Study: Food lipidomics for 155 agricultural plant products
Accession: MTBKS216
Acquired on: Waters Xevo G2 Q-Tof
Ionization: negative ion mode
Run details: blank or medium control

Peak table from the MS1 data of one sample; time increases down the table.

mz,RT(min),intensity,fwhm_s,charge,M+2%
299.203,1.76,4.7e2,2,-,-
259.819,1.76,2.0e2,6,-,-
178.976,1.76,1.6e2,3,-,-
136.052,1.77,3.2e2,4,-,-
134.033,1.77,1.3e2,6,-,-
182.845,1.77,1.2e2,2,-,-
339.200,1.77,4.1e2,3,-,-
170.882,1.77,2.4e2,3,-,-
170.888,1.78,2.8e2,5,-,-
597.302,1.80,4.8e2,4,1,-
107.026,1.80,2.6e2,3,-,-
121.042,1.81,2.9e2,3,-,-
611.324,1.82,2.6e2,4,-,-
324.708,1.82,2.9e2,5,-,-
123.057,1.82,1.9e2,4,-,-
206.978,1.82,1.3e2,5,-,-
143.867,1.83,5.2e2,5,-,-
305.933,1.83,1.2e2,2,-,-
132.870,1.84,2.5e2,1,-,-
243.900,1.85,4.1e2,4,-,-
255.822,1.85,1.8e2,2,-,-
121.032,1.86,2.3e2,2,-,-
322.714,1.86,5.4e2,6,-,-
195.815,1.87,5.4e2,2,-,-
170.883,1.87,4.6e2,1,-,-
143.865,1.87,4.4e2,3,-,-
324.718,1.88,1.9e2,2,-,-
180.922,1.89,3.8e2,2,-,-
185.862,1.89,1.6e2,2,-,-
199.805,1.90,2.8e2,6,-,-
164.837,1.90,3.7e2,6,-,-
245.896,1.90,2.2e2,3,-,-
223.840,1.90,1.3e2,1,-,-
197.811,1.91,5.2e2,2,-,-
170.884,1.91,2.5e2,2,-,-
243.900,1.93,2.7e2,2,-,-
191.019,1.93,2.2e2,3,-,-
142.884,1.94,3.8e2,5,-,-
255.826,1.94,3.3e2,3,-,-
303.940,1.94,2.4e2,2,-,-
167.876,1.94,1.5e2,2,-,-
146.938,1.95,1.8e2,1,-,-
143.867,1.95,4.6e2,5,-,-
122.897,1.95,3.7e2,2,-,-
210.950,1.96,4.5e2,6,-,-
134.866,1.96,2.4e2,5,-,-
136.053,1.97,2.7e2,4,-,-
182.923,1.97,1.3e2,2,-,-
299.003,1.98,4.9e2,2,-,-
170.884,1.98,3.0e2,1,-,-
195.907,1.98,2.5e2,2,-,-
216.876,1.98,1.8e2,2,-,-
221.843,1.98,4.8e2,3,-,-
257.822,1.98,2.2e2,2,-,-
123.062,1.99,1.4e2,2,-,-
261.897,1.99,1.3e2,1,-,-
106.039,1.99,4.7e2,2,-,-
102.947,1.99,2.6e2,4,-,-
168.020,2.00,3.5e2,2,-,-
191.852,2.00,2.7e2,2,-,-
146.939,2.00,1.3e2,2,-,-
276.740,2.00,1.3e2,3,-,-
144.882,2.00,3.4e2,4,-,-
263.889,2.01,3.6e2,2,-,-
150.070,2.01,1.8e2,2,-,-
210.945,2.02,2.3e2,4,-,-
320.717,2.02,5.2e2,5,-,-
216.874,2.02,3.4e2,2,-,-
125.873,2.02,1.4e2,2,-,-
121.042,2.03,5.1e2,2,-,-
261.890,2.03,3.5e2,2,-,-
143.865,2.04,5.0e2,4,-,-
322.718,2.04,3.8e2,3,-,-
180.923,2.04,3.4e2,1,-,-
106.040,2.05,2.3e2,2,-,-
210.951,2.05,2.2e2,6,-,-
146.966,2.05,2.0e2,1,-,-
297.871,2.05,2.0e2,2,-,-
257.821,2.06,2.5e2,2,-,-
185.865,2.06,4.4e2,2,-,-
252.998,2.06,3.2e2,2,-,-
170.882,2.06,2.8e2,2,-,-
164.837,2.07,2.7e2,3,-,-
124.890,2.07,1.4e2,3,-,-
130.036,2.07,1.7e2,3,-,-
134.036,2.07,1.7e2,3,-,-
179.842,2.08,1.8e2,2,-,-
142.880,2.09,3.4e2,3,-,-
134.865,2.09,3.0e2,1,-,-
122.895,2.10,3.9e2,2,-,-
299.199,2.10,3.0e2,1,-,-
144.877,2.10,4.3e2,2,-,-
257.819,2.11,5.3e2,2,-,-
261.893,2.11,2.0e2,2,-,-
143.864,2.12,4.2e2,3,-,-
160.048,2.12,1.7e2,2,-,-
195.810,2.12,4.0e2,5,-,-
143.868,2.12,3.9e2,6,-,-
255.823,2.13,2.6e2,4,-,-
195.904,2.13,1.9e2,2,-,-
324.714,2.13,2.8e2,7,-,-
164.844,2.14,2.1e2,3,-,-
144.882,2.14,3.6e2,2,-,-
106.042,2.14,1.6e2,3,-,-
146.943,2.15,2.3e2,3,-,-
602.347,2.16,4.5e2,2,-,-
191.019,2.16,4.4e2,2,-,-
322.711,2.16,4.1e2,5,-,-
601.354,2.16,3.1e2,3,-,-
756.303,2.16,3.0e2,4,-,-
144.057,2.16,1.4e2,4,-,-
1175.733,2.17,3.7e2,3,-,-
628.367,2.18,4.5e2,5,-,-
624.380,2.18,2.8e2,2,-,-
182.838,2.18,2.5e2,7,-,-
648.404,2.18,1.8e2,5,-,-
551.353,2.19,5.3e2,4,-,-
206.974,2.19,2.6e2,5,-,-
602.340,2.20,3.8e2,2,-,-
295.045,2.20,2.7e2,3,-,-
191.857,2.20,2.0e2,4,-,-
601.346,2.21,4.1e2,2,-,-
157.043,2.21,2.3e2,4,-,-
760.298,2.21,1.8e2,5,-,-
142.882,2.21,2.3e2,6,-,-
255.824,2.22,4.1e2,2,-,-
134.039,2.23,1.8e2,3,-,-
146.937,2.24,2.5e2,1,-,-
130.041,2.25,2.8e2,1,-,-
245.896,2.25,1.8e2,3,-,-
189.859,2.25,5.6e2,1,-,-
164.838,2.25,2.8e2,8,-,-
121.044,2.25,2.5e2,7,-,-
134.866,2.25,2.4e2,2,-,-
107.024,2.25,3.0e2,3,-,-
146.881,2.25,2.7e2,2,-,-
178.980,2.25,1.4e2,2,-,-
109.043,2.26,4.4e2,2,-,-
324.712,2.26,2.8e2,2,-,-
123.059,2.26,2.8e2,2,-,-
184.949,2.26,1.3e2,2,-,-
219.841,2.27,5.4e2,2,-,-
210.952,2.27,2.0e2,3,-,-
255.821,2.27,4.2e2,3,-,-
299.199,2.27,3.8e2,1,-,-
122.894,2.27,2.3e2,2,-,-
132.869,2.27,1.4e2,6,-,-
124.054,2.27,1.6e2,4,-,-
123.055,2.28,2.2e2,3,-,-
121.041,2.28,3.7e2,3,-,-
341.050,2.29,1.8e2,2,-,-
148.049,2.29,1.8e2,2,-,-
144.022,2.29,1.6e2,3,-,-
320.713,2.30,5.3e2,2,-,-
143.867,2.30,5.4e2,2,-,-
144.882,2.30,4.3e2,3,-,-
142.884,2.31,3.2e2,5,-,-
324.719,2.31,1.6e2,3,-,-
191.025,2.31,1.6e2,5,-,-
430.625,2.31,1.5e2,2,-,-
191.856,2.32,4.1e2,2,-,-
169.879,2.32,1.4e2,2,-,-
261.895,2.32,3.5e2,3,-,-
164.837,2.33,4.1e2,5,-,-
322.716,2.33,3.9e2,4,-,-
107.028,2.33,2.1e2,2,-,-
245.894,2.33,2.1e2,3,-,-
303.942,2.33,2.0e2,2,-,-
122.894,2.33,2.3e2,4,-,-
124.890,2.34,1.3e2,3,-,-
146.965,2.34,1.5e2,3,-,-
138.022,2.34,1.4e2,2,-,-
243.901,2.35,4.7e2,2,-,-
206.970,2.35,2.0e2,2,-,-
322.713,2.35,4.6e2,3,-,-
134.864,2.35,3.2e2,4,-,-
182.839,2.35,2.8e2,5,-,-
124.054,2.35,2.4e2,2,-,-
324.711,2.36,2.9e2,3,-,-
182.832,2.37,2.0e2,3,-,-
170.887,2.37,3.7e2,2,-,-
142.881,2.38,2.0e2,1,-,-
195.907,2.38,2.5e2,2,-,-
210.952,2.38,2.1e2,2,-,-
182.923,2.39,1.6e2,2,-,-
320.714,2.40,4.3e2,2,-,-
191.018,2.40,3.2e2,2,-,-
255.824,2.41,3.4e2,3,-,-
134.035,2.41,3.0e2,2,-,-
243.894,2.41,2.1e2,1,-,-
130.042,2.41,1.8e2,3,-,-
210.951,2.42,2.7e2,1,-,-
324.714,2.42,1.3e2,2,-,-
133.042,2.42,1.8e2,2,-,-
191.865,2.42,1.7e2,2,-,-
134.866,2.43,4.5e2,3,-,-
143.868,2.43,5.4e2,1,-,-
257.815,2.43,3.5e2,2,-,-
214.884,2.43,3.4e2,2,-,-
132.867,2.43,1.6e2,3,-,-
